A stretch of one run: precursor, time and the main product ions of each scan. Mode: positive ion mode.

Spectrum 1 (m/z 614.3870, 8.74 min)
idx	mass	RelativeIntensity
1	168.0662	100
2	264.2706	54
3	366.1420	53
4	520.5102	53
5	204.0863	46
6	139.0600	40
7	504.5033	28
8	187.0816	26
9	389.8789	24
10	492.4044	24

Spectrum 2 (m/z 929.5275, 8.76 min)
idx	mass	RelativeIntensity
1	725.5638	100
2	726.5688	78
3	522.6198	32
4	794.5233	31
5	793.5378	25
6	656.7853	24
7	766.5898	23
8	726.6160	21
9	90.9730	20
10	158.9780	20

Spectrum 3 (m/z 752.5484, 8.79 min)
idx	mass	RelativeIntensity
1	184.0777	100
2	752.5392	60
3	164.0124	55
4	361.2765	50
5	173.1340	44
6	726.5577	43
7	133.0985	38
8	473.7926	38
9	725.5614	38
10	185.0806	36

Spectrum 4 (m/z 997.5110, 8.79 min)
idx	mass	RelativeIntensity
1	725.5600	100
2	807.0710	50
3	613.8219	47
4	726.5553	45
5	766.5291	45
6	921.3528	40
7	666.4964	38
8	726.5997	38
9	974.2050	38
10	866.6671	37

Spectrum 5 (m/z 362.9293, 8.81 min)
idx	mass	RelativeIntensity
1	158.9639	100
2	331.7391	68
3	112.9927	63
4	232.0597	54
5	246.9184	53
6	300.8823	53
7	361.1674	48
8	340.8889	46
9	226.9535	45
10	224.0683	40

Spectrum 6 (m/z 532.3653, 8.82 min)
idx	mass	RelativeIntensity
1	532.3607	100
2	158.9604	54
3	371.2661	51
4	340.8301	34
5	530.2866	33
6	381.3009	28
7	243.9431	28
8	497.8247	28
9	237.1197	27
10	450.8027	27

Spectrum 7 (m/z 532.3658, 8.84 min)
idx	mass	RelativeIntensity
1	371.2638	100
2	529.4099	46
3	380.2834	44
4	329.2510	41
5	372.2768	35
6	391.7831	35
7	380.3222	33
8	466.2350	32
9	376.8603	31
10	390.7754	29

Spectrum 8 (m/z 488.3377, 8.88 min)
idx	mass	RelativeIntensity
1	488.3396	100
2	308.9073	29
3	242.9317	26
4	136.0722	26
5	209.0836	26
6	347.2161	26
7	425.2064	25
8	463.2472	25
9	486.5264	25
10	398.8781	23

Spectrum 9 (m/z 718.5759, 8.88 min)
idx	mass	RelativeIntensity
1	184.0753	100
2	575.5036	21
3	310.9252	14
4	378.2764	12
5	576.5016	11
6	201.1261	10
7	242.9379	10
8	311.9367	10
9	104.1053	9
10	184.1038	9

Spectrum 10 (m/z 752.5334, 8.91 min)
idx	mass	RelativeIntensity
1	184.0736	100
2	693.4503	78
3	339.2958	56
4	569.4664	54
5	710.5320	53
6	694.4363	52
7	96.0905	48
8	613.5606	46
9	366.1506	45
10	436.9204	43

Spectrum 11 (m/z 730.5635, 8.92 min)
idx	mass	RelativeIntensity
1	184.0758	100
2	339.2921	37
3	668.5019	22
4	340.2977	14
5	667.4838	14
6	728.5753	13
7	589.5624	12
8	725.5677	12
9	146.9826	12
10	308.3016	11

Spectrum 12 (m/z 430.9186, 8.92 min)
idx	mass	RelativeIntensity
1	158.9639	100
2	226.9522	63
3	394.2846	41
4	429.3390	41
5	273.0045	39
6	412.1471	38
7	125.0033	38
8	159.9682	36
9	215.0859	36
10	397.1271	33

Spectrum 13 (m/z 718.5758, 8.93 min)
idx	mass	RelativeIntensity
1	184.0743	100
2	575.5012	24
3	185.0788	17
4	226.9539	16
5	239.2421	10
6	576.5062	9
7	200.9652	8
8	339.2927	8
9	439.2155	8
10	314.8504	7

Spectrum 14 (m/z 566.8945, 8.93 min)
idx	mass	RelativeIntensity
1	226.9540	100
2	158.9640	41
3	158.9816	26
4	391.8580	25
5	249.1815	25
6	372.3881	24
7	121.0980	21
8	184.0749	20
9	459.2209	20
10	406.8070	19

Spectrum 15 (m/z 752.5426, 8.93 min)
idx	mass	RelativeIntensity
1	184.0749	100
2	752.5482	40
3	146.9825	24
4	693.4525	22
5	339.2911	21
6	569.4474	20
7	164.0088	20
8	707.5061	18
9	226.9548	17
10	569.4799	17

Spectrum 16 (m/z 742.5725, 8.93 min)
idx	mass	RelativeIntensity
1	184.0749	100
2	740.5577	12
3	682.4822	11
4	742.5828	8
5	404.9292	8
6	336.9247	7
7	533.0124	7
8	681.4792	6
9	185.0796	6
10	683.5010	6

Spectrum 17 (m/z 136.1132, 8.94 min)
idx	mass	RelativeIntensity
1	121.0890	100
2	136.1104	50
3	120.0837	47
4	122.0927	26
5	121.0630	14
6	125.0790	13
7	104.0556	11
8	106.0669	11
9	108.0717	11
10	134.0982	11

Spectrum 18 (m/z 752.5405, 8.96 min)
idx	mass	RelativeIntensity
1	184.0762	100
2	146.9805	71
3	709.5309	67
4	569.4563	56
5	226.9563	49
6	605.7719	48
7	185.0753	46
8	752.5416	46
9	120.9688	44
10	393.3498	44

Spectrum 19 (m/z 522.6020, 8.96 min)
idx	mass	RelativeIntensity
1	522.6012	100
2	270.3139	2
3	158.9630	2
4	360.9103	2
5	390.8540	1
6	426.3110	1
7	394.0634	1
8	277.1304	1
9	513.1315	1
10	364.2641	1

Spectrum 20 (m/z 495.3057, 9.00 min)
idx	mass	RelativeIntensity
1	495.3032	100
2	158.9655	42
3	229.0861	35
4	344.8467	32
5	119.0828	31
6	226.9563	29
7	383.8272	29
8	264.9005	28
9	289.1791	26
10	278.9124	26

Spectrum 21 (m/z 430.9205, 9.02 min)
idx	mass	RelativeIntensity
1	158.9653	100
2	226.9596	28
3	273.1196	25
4	135.0087	24
5	176.9758	24
6	111.0820	23
7	184.0803	23
8	428.4340	23
9	187.1143	21
10	247.2406	21

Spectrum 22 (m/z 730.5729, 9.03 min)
idx	mass	RelativeIntensity
1	184.0757	100
2	339.2897	55
3	337.2783	24
4	340.2974	22
5	668.4999	21
6	544.5068	19
7	727.5738	17
8	730.5649	13
9	312.3375	13
10	111.1177	13

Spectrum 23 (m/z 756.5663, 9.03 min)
idx	mass	RelativeIntensity
1	184.0754	100
2	756.5568	13
3	226.9553	9
4	198.0389	6
5	666.5089	6
6	289.1284	6
7	725.5577	6
8	365.3015	6
9	110.0587	5
10	499.8427	5

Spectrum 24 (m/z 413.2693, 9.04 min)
idx	mass	RelativeIntensity
1	301.1428	100
2	246.1997	68
3	195.1480	66
4	185.0726	58
5	295.1902	56
6	109.1024	52
7	371.2752	51
8	207.1026	50
9	230.9363	50
10	162.9436	49

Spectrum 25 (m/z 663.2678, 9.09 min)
idx	mass	RelativeIntensity
1	643.3013	100
2	621.3314	78
3	622.3149	77
4	204.0892	65
5	621.3130	60
6	661.4399	58
7	565.2349	53
8	384.8417	52
9	529.8010	50
10	661.5935	50

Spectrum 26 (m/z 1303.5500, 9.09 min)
idx	mass	RelativeIntensity
1	1303.5457	100
2	685.2464	55
3	954.7238	55
4	1225.5333	55
5	1044.6974	48
6	1210.6691	46
7	1212.4493	46
8	1099.1726	45
9	606.9088	43
10	685.4443	42

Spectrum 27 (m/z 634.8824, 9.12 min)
idx	mass	RelativeIntensity
1	226.9534	100
2	158.9621	34
3	228.9595	32
4	391.8619	29
5	362.9359	25
6	181.0846	25
7	193.0906	24
8	227.9559	22
9	576.3371	21
10	299.0943	20

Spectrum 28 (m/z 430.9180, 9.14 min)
idx	mass	RelativeIntensity
1	158.9654	100
2	90.9754	23
3	429.2335	19
4	163.1098	18
5	199.1440	14
6	311.3078	13
7	163.0132	13
8	159.1914	11
9	309.3305	11
10	429.1717	10

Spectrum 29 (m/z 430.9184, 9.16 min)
idx	mass	RelativeIntensity
1	158.9640	100
2	226.9525	49
3	156.9943	20
4	236.9941	20
5	309.2815	18
6	228.9144	18
7	228.9626	17
8	429.2047	15
9	300.8936	14
10	356.3537	14

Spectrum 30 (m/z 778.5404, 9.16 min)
idx	mass	RelativeIntensity
1	184.0754	100
2	778.5409	42
3	719.4692	19
4	339.2923	15
5	185.0753	14
6	776.5646	12
7	595.4692	11
8	184.0452	11
9	723.5070	10
10	482.8416	10

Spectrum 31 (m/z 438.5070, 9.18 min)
idx	mass	RelativeIntensity
1	438.5090	100
2	200.9314	5
3	198.2266	5
4	207.0998	5
5	436.1262	5
6	121.1068	4
7	301.8057	4
8	423.3329	4
9	436.2758	4
10	121.0586	4

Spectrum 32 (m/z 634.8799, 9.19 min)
idx	mass	RelativeIntensity
1	226.9526	100
2	158.9677	34
3	159.0382	19
4	347.8728	18
5	364.3515	18
6	474.3689	18
7	551.1619	18
8	363.1065	17
9	227.9578	16
10	297.0087	16

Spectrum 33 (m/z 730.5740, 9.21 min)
idx	mass	RelativeIntensity
1	184.0742	100
2	339.2937	70
3	185.0826	42
4	668.4988	27
5	340.2943	24
6	265.2440	23
7	543.5058	20
8	327.1839	19
9	121.1002	18
10	727.5526	18

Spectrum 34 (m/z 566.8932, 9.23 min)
idx	mass	RelativeIntensity
1	226.9536	100
2	158.9663	16
3	294.9406	16
4	322.8577	15
5	511.2083	14
6	278.9124	14
7	125.0044	13
8	282.3296	13
9	133.0939	13
10	132.9929	13

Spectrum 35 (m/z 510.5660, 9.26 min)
idx	mass	RelativeIntensity
1	510.5637	100
2	286.3298	35
3	147.1178	25
4	135.0015	20
5	107.9683	19
6	300.9015	19
7	230.9484	18
8	144.1039	18
9	336.9429	18
10	150.1238	17

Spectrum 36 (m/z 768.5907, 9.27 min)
idx	mass	RelativeIntensity
1	184.0760	100
2	226.9544	38
3	729.4840	19
4	768.6004	18
5	631.5559	17
6	164.0046	15
7	481.2423	14
8	411.1861	13
9	294.9414	13
10	430.9243	13

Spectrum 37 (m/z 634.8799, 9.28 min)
idx	mass	RelativeIntensity
1	226.9540	100
2	158.9634	44
3	362.9347	21
4	162.9421	15
5	193.0795	15
6	408.2453	15
7	294.9441	14
8	318.9246	14
9	632.4765	14
10	227.9548	13

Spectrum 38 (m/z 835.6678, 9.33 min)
idx	mass	RelativeIntensity
1	184.0737	100
2	226.9543	48
3	835.6712	45
4	362.9337	35
5	748.5062	29
6	709.5214	29
7	577.5178	25
8	430.9230	23
9	833.6296	22
10	769.5703	22

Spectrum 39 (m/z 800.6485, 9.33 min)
idx	mass	RelativeIntensity
1	184.0743	100
2	226.9493	22
3	798.6432	15
4	185.0790	15
5	186.0779	10
6	542.3388	10
7	456.9421	9
8	317.8840	9
9	666.7944	8
10	724.5281	8

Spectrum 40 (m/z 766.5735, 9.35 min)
idx	mass	RelativeIntensity
1	184.0757	100
2	709.5196	27
3	185.0762	23
4	656.8057	22
5	430.9200	20
6	685.2308	18
7	146.9900	16
8	651.7863	16
9	683.2656	15
10	697.5334	15

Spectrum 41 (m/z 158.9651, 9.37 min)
idx	mass	RelativeIntensity
1	146.0853	100
2	130.0668	49
3	144.0871	42
4	157.0816	42
5	146.1057	40
6	143.0689	30

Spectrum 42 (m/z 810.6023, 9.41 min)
idx	mass	RelativeIntensity
1	184.0739	100
2	208.0002	33
3	749.5048	21
4	810.6068	16
5	741.5506	14
6	751.5290	11
7	336.9306	10
8	625.5214	10
9	146.9901	8
10	607.5678	8

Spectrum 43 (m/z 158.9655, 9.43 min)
idx	mass	RelativeIntensity
1	146.0879	100
2	120.0774	36
3	121.0914	26
4	145.0755	25
5	152.9584	25
6	103.9572	24
7	143.0712	24
8	105.9245	8

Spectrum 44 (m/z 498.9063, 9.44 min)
idx	mass	RelativeIntensity
1	158.9642	100
2	226.9533	43
3	322.8708	30
4	123.0418	19
5	227.0063	19
6	300.8867	19
7	244.9708	19
8	310.1396	17
9	243.1241	15
10	497.2610	14

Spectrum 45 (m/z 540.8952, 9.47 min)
idx	mass	RelativeIntensity
1	200.9556	100
2	539.2842	30
3	270.9767	27
4	136.0490	26
5	158.9655	25
6	187.9400	24
7	226.9553	24
8	512.7980	23
9	182.1601	22
10	285.2935	21

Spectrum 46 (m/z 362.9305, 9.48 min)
idx	mass	RelativeIntensity
1	158.9655	100
2	226.9601	31
3	184.0774	29
4	300.8896	17
5	246.2371	17
6	361.2696	15
7	92.9810	15
8	151.0715	13
9	271.0875	13
10	123.0462	13

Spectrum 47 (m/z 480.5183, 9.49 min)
idx	mass	RelativeIntensity
1	480.5198	100
2	272.9157	20
3	300.8936	19
4	315.1683	18
5	240.9233	17
6	291.1556	15
7	256.2701	15
8	208.9490	14
9	212.2089	14
10	441.2951	14

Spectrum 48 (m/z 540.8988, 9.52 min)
idx	mass	RelativeIntensity
1	200.9531	100
2	270.9760	50
3	129.9874	43
4	226.9569	42
5	538.5974	40
6	222.9198	40
7	538.2817	36
8	336.9305	35
9	502.4962	31
10	211.0999	25

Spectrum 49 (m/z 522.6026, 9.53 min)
idx	mass	RelativeIntensity
1	522.6013	100
2	298.9153	8
3	458.7306	8
4	124.0505	7
5	402.8668	6
6	500.8622	6
7	422.8622	6
8	279.1118	5
9	270.3212	5
10	480.5216	5

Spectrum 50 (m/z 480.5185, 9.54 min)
idx	mass	RelativeIntensity
1	480.5164	100
2	123.0396	15
3	359.2599	14
4	101.0997	12
5	230.9307	12
6	228.2388	11
7	284.2949	11
8	291.1556	11
9	422.8581	11
10	315.1506	11

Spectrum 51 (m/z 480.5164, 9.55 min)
idx	mass	RelativeIntensity
1	480.5189	100
2	230.9302	13
3	477.4123	11
4	140.9651	11
5	256.2674	11
6	228.2374	9
7	393.1907	9
8	237.0768	8
9	284.2926	8
10	463.2044	8

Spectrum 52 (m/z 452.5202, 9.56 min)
idx	mass	RelativeIntensity
1	222.9406	100
2	322.8712	100
3	212.1306	97
4	386.1820	89
5	295.1971	87
6	435.2455	87
7	226.9433	76
8	124.1170	75
9	228.2614	75
10	383.2855	75

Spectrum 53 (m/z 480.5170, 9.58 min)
idx	mass	RelativeIntensity
1	480.5168	100
2	441.2860	11
3	254.2620	11
4	162.9406	10
5	343.2336	9
6	362.8411	9
7	149.9581	9
8	208.9512	8
9	249.1564	8
10	299.3008	8

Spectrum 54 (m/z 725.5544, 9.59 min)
idx	mass	RelativeIntensity
1	666.4874	100
2	184.0747	92
3	361.2751	87
4	725.5645	53
5	364.2702	43
6	543.4911	28
7	544.5050	24
8	667.4874	23
9	542.4846	23
10	668.4808	21

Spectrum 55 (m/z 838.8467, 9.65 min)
idx	mass	RelativeIntensity
1	362.9291	100
2	430.9163	74
3	184.0774	64
4	226.9551	45
5	498.9013	38
6	771.5681	36
7	776.6118	36
8	653.5447	34
9	651.5220	33
10	179.1082	31

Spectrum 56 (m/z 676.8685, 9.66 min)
idx	mass	RelativeIntensity
1	184.0720	100
2	200.9509	87
3	265.9645	47
4	336.9322	45
5	311.2559	40
6	226.9555	36
7	333.9685	22
8	340.9219	22
9	160.9817	21
10	121.1024	18

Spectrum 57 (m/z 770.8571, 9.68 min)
idx	mass	RelativeIntensity
1	184.0759	100
2	226.9523	49
3	362.9318	28
4	164.0085	25
5	729.4993	23
6	430.9161	17
7	730.5060	16
8	768.5957	16
9	630.5560	13
10	294.9406	12

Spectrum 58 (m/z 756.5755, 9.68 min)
idx	mass	RelativeIntensity
1	184.0752	100
2	753.5898	28
3	363.2856	25
4	340.2828	24
5	339.2936	22
6	394.2570	21
7	576.8580	21
8	123.1125	20
9	418.3032	19
10	608.2628	19

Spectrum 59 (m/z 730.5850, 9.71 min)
idx	mass	RelativeIntensity
1	184.0743	100
2	339.2970	41
3	226.9499	23
4	586.5331	21
5	340.2989	20
6	618.7774	17
7	150.9810	14
8	558.8370	14
9	311.2797	13
10	185.0726	13

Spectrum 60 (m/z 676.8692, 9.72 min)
idx	mass	RelativeIntensity
1	184.0755	100
2	336.9326	79
3	200.9533	55
4	107.0974	38
5	311.2558	37
6	226.9525	34
7	156.9868	26
8	496.8039	26
9	146.9995	25
10	106.9532	25

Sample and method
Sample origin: Homo sapiens
Mass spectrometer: maXis
This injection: extract: ethyl acetate then methanol; material: sputum; method: Bruker maXis qTOF, positive mode, LC-MS/MS; clinical group: cystic fibrosis
Dataset: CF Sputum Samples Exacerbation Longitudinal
